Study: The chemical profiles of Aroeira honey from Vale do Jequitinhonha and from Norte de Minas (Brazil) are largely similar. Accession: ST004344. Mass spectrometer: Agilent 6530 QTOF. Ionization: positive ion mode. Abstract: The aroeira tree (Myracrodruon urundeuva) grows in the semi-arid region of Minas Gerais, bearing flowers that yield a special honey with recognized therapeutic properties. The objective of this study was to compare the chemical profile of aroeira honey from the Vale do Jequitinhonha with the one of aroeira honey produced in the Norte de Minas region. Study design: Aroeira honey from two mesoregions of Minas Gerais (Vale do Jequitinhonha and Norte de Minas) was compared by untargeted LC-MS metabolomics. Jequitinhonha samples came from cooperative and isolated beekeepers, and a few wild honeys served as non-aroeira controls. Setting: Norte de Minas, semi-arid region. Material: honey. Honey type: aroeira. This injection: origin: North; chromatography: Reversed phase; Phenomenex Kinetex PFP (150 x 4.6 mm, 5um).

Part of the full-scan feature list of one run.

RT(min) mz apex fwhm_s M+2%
1.17 165.902 1.3e3 2 -
1.18 392.287 1.5e3 23 -
1.18 393.295 1.1e3 7 -
1.18 141.003 1.1e3 4 -
1.19 167.033 1.5e3 6 -
1.19 179.071 1.5e3 5 -
1.19 234.147 1.3e3 3 -
1.19 107.070 9.7e2 4 -
1.20 111.044 1.7e3 14 -
1.20 331.320 1.4e3 13 -
1.20 115.038 1.2e3 7 -
1.20 151.029 1.1e3 11 -
1.20 203.053 2.9e3 54 -
1.20 127.039 2.3e3 8 -
1.20 124.039 1.2e3 8 -
1.21 161.060 3.5e3 34 -
1.21 419.316 1.8e3 12 -
1.22 105.033 1.5e3 7 -
1.22 250.087 1.4e3 25 -
1.25 110.071 1.8e3 10 -
1.25 273.221 1.1e3 5 -
1.25 152.055 1.1e3 7 -
1.25 129.053 1.1e3 6 -
1.26 338.341 1.4e3 14 -
1.27 371.311 1.2e3 5 -
1.29 104.009 2.1e3 11 -
1.29 309.123 1.3e3 18 -
1.29 168.949 1.1e3 6 -
1.30 414.271 1.4e3 11 -
1.31 234.150 1.6e3 29 -
1.31 134.940 1.0e3 4 -
1.31 154.975 1.0e3 3 -
1.32 118.087 2.3e3 25 -
1.32 382.148 1.8e3 23 -
1.33 122.096 2.4e3 4 -
1.33 109.101 1.7e3 5 -
1.33 125.928 1.5e3 3 -
1.33 273.184 1.4e3 16 -
1.33 371.317 1.3e3 26 -
1.34 122.966 1.7e3 3 -
1.34 107.069 1.2e3 4 -
1.35 102.014 1.0e3 6 -
1.35 219.045 1.0e3 9 -
1.36 175.921 1.5e3 5 -
1.38 122.055 1.6e3 4 -
1.38 115.040 1.0e3 13 -
1.39 125.071 9.8e2 4 -
1.40 150.113 1.3e3 20 -
1.42 167.034 2.0e3 62 -
1.42 122.097 2.3e3 3 -
1.42 244.942 1.9e3 43 -
1.42 441.801 1.4e3 18 -
1.43 110.976 1.3e3 7 -
1.43 329.172 1.3e3 24 -
1.44 149.058 2.3e3 6 -
1.44 150.945 9.8e2 5 -
1.46 125.024 9.7e2 3 -
1.47 393.297 1.5e3 12 -
1.47 123.116 9.5e2 6 -
1.48 273.185 1.4e3 24 -
1.48 297.238 1.1e3 17 -
1.50 109.944 1.8e3 4 -
1.51 122.096 2.5e3 3 -
1.51 102.943 1.1e3 13 -
1.51 158.003 1.0e3 8 -
1.52 122.054 1.7e3 26 -
1.52 179.070 1.3e3 14 -
1.52 297.243 1.1e3 3 -
1.52 127.041 1.4e3 5 -
1.53 138.964 3.9e3 50 -
1.53 193.931 1.3e3 25 -
1.53 135.080 1.1e3 10 -
1.53 309.126 1.0e3 5 -
1.54 234.905 9.7e2 11 -
1.55 273.220 1.4e3 7 -
1.55 338.343 9.8e2 11 -
1.56 126.969 1.1e3 8 -
1.56 142.948 1.1e3 37 -
1.57 129.055 1.2e3 12 -
1.57 175.921 1.2e3 7 -
1.57 233.135 1.1e3 8 -
1.58 142.906 1.0e3 5 -
1.58 109.029 1.8e3 7 -
1.58 106.972 1.4e3 17 -
1.60 127.038 1.4e3 11 -
1.60 168.953 9.5e2 7 -
1.63 392.292 1.3e3 4 -
1.63 309.123 9.5e2 14 -
1.65 141.003 2.2e3 25 -
1.65 120.906 1.1e3 4 -
1.66 140.957 2.7e3 48 -
1.67 149.062 1.3e3 3 -
1.67 198.929 1.0e3 7 -
1.67 122.947 1.0e3 19 -
1.67 156.927 9.5e2 8 -
1.68 124.965 1.3e3 8 -
1.68 250.086 1.2e3 17 -
1.68 127.072 9.7e2 8 -
1.69 218.930 1.4e3 10 -
1.69 441.302 1.0e3 11 -
1.69 122.096 2.9e3 4 -
1.69 393.298 1.8e3 24 -
1.69 297.238 1.6e3 8 -
1.69 353.306 1.1e3 3 -
1.69 303.148 9.9e2 5 -
1.70 109.943 1.9e3 5 -
1.70 125.928 1.3e3 5 -
1.70 124.040 1.1e3 8 -
1.71 109.945 1.5e3 6 -
1.71 371.315 1.3e3 9 -
1.71 105.034 1.2e3 15 -
1.72 279.159 2.2e3 51 -
1.74 137.966 1.3e3 7 -
1.74 315.159 9.7e2 5 -
1.74 110.976 9.7e2 7 -
1.74 118.087 2.3e3 23 -
1.74 234.149 2.0e3 22 -
1.75 175.919 1.6e3 14 -
1.75 297.241 1.3e3 6 -
1.75 132.004 1.1e3 2 -
1.75 527.391 1.0e3 11 -
1.76 353.301 1.0e3 5 -
1.78 152.980 1.8e3 33 -
1.78 114.066 1.3e3 5 -
1.79 157.007 1.2e3 11 -
1.80 198.932 1.4e3 8 -
1.80 175.921 1.0e3 4 -
1.81 105.070 1.1e3 4 -
1.81 371.317 1.0e3 11 -
1.82 142.906 1.2e3 14 -
1.83 150.113 1.4e3 6 -
1.83 104.958 1.2e3 5 -
1.83 311.139 1.0e3 8 -
1.85 133.064 1.2e3 13 -
1.85 124.963 9.9e2 7 -
1.86 149.063 1.3e3 3 -
1.88 216.940 1.2e3 7 -
1.90 122.968 2.4e3 42 -
1.90 127.039 1.4e3 20 -
1.91 102.944 1.2e3 19 -
1.92 125.927 1.2e3 6 -
1.93 122.096 3.8e3 4 -
1.93 329.174 1.9e3 6 -
1.93 109.944 1.7e3 5 -
1.93 297.241 1.7e3 8 -
1.93 315.157 1.3e3 12 -
1.93 353.304 1.2e3 9 -
1.93 223.064 1.1e3 8 -
1.94 121.030 3.6e3 9 -
1.94 111.045 1.6e3 6 -
1.94 311.136 9.5e2 7 -
1.95 179.070 1.3e3 18 -
1.95 255.268 1.2e3 3 -
1.95 105.035 1.1e3 4 -
1.96 134.942 1.1e3 38 -
1.96 129.102 9.9e2 11 -
1.97 135.081 1.1e3 13 -
1.97 216.123 9.8e2 11 -
1.98 198.930 1.4e3 6 -
1.98 445.800 1.1e3 5 -
1.99 441.797 1.1e3 4 -
1.99 113.059 1.0e3 7 -
2.00 152.980 1.9e3 9 -
2.01 129.055 1.1e3 6 -
2.01 218.934 9.9e2 3 -
2.01 105.033 1.3e3 7 -
2.01 331.322 9.8e2 3 -
2.02 233.138 1.0e3 8 -
2.03 168.953 1.2e3 13 -
2.04 102.128 1.0e3 13 -
2.06 382.146 1.9e3 5 -
2.06 154.975 1.1e3 35 -
2.06 241.944 2.3e3 52 -
2.07 924.016 1.0e3 12 -
2.08 234.149 1.8e3 9 -
2.08 116.931 1.8e3 6 -
2.08 121.954 1.7e3 6 -
2.08 103.945 1.3e3 5 -
2.08 129.021 1.2e3 5 -
2.08 114.970 9.8e2 4 -
2.09 188.913 3.6e3 3 -
2.09 112.972 3.2e3 3 -
2.09 234.934 3.0e3 3 -
2.09 240.943 2.8e3 65 -
2.09 393.298 2.2e3 14 -
2.09 104.941 1.6e3 6 -
2.09 116.995 1.4e3 3 -
2.09 154.970 1.3e3 5 -
2.09 224.906 1.2e3 4 -
2.09 206.883 1.2e3 3 -
2.09 166.896 1.2e3 5 -
2.09 150.947 9.9e2 3 -
2.10 143.055 3.0e3 3 -
2.10 100.956 2.9e3 8 -
2.10 146.960 2.8e3 5 -
2.10 100.933 2.6e3 5 -
2.10 181.902 2.6e3 4 -
2.10 180.902 2.4e3 4 -
2.10 173.936 2.3e3 3 -
2.10 112.956 2.1e3 8 -
